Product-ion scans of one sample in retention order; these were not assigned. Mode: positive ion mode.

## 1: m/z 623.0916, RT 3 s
strong (>30%): 623.0916 540.0574
medium (5-30%): 478.0342 558.0695 476.0391 394.0078 456.0304 414.0167 416.0116 541.0585

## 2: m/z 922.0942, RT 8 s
strong (>30%): 922.1013
medium (5-30%): 644.0646 786.0880 678.0381 319.8945 303.0033 562.2874 768.7731 750.5712

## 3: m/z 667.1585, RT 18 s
strong (>30%): 622.0853
medium (5-30%): 623.0876 540.0542 558.0562
weak (<5%): 479.0186 624.1030 228.9941 586.2934 631.8487 478.0236

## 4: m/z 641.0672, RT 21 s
strong (>30%): 602.0851 602.1226
medium (5-30%): 602.4209 603.6286 286.9081 458.8055 441.0322 458.0218 435.0014 456.8322

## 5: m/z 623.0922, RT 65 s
strong (>30%): 540.0573 623.0913 478.0339 558.0691
medium (5-30%): 476.0397 394.0061 456.0322 416.0133 541.0594 414.0143

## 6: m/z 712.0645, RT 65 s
strong (>30%): 644.0825 226.9729 242.9503
medium (5-30%): 430.9576 304.9278 645.0701 158.9846 362.9572 622.0916 288.9488

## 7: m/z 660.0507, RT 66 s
strong (>30%): 242.9480 226.9720
medium (5-30%): 122.9343 174.9533 106.9638 258.9248 446.9277 275.9283 378.9455 244.9515

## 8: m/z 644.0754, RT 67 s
strong (>30%): 644.0754 226.9730
medium (5-30%): 242.9487 158.9790 362.9594 378.9306 430.9537 304.9223
weak (<5%): 258.9219 174.9585

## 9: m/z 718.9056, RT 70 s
strong (>30%): 242.9493 226.9742
medium (5-30%): 378.9362 174.9559 106.9621 244.9575 446.9306 310.9433 158.9803
weak (<5%): 243.9497

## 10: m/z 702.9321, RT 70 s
strong (>30%): 226.9739
medium (5-30%): 158.9771 362.9579 258.9250 227.9775 242.9542
weak (<5%): 446.9346 275.9169 430.9565 294.9776

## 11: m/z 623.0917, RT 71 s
strong (>30%): 623.0923 540.0581 558.0685 478.0354
medium (5-30%): 414.0171 394.0092 476.0388 456.0306 416.0090 541.0538

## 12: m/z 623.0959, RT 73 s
strong (>30%): 623.0918 540.0588 558.0685 478.0355
medium (5-30%): 476.0396 394.0084 456.0336 414.0141 416.0130 541.0570

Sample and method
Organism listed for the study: Colostethus panamansis
Acquired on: maXis
Run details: extract: ethyl acetate; setting: dorsal skin; medium: R2A broth
Dataset: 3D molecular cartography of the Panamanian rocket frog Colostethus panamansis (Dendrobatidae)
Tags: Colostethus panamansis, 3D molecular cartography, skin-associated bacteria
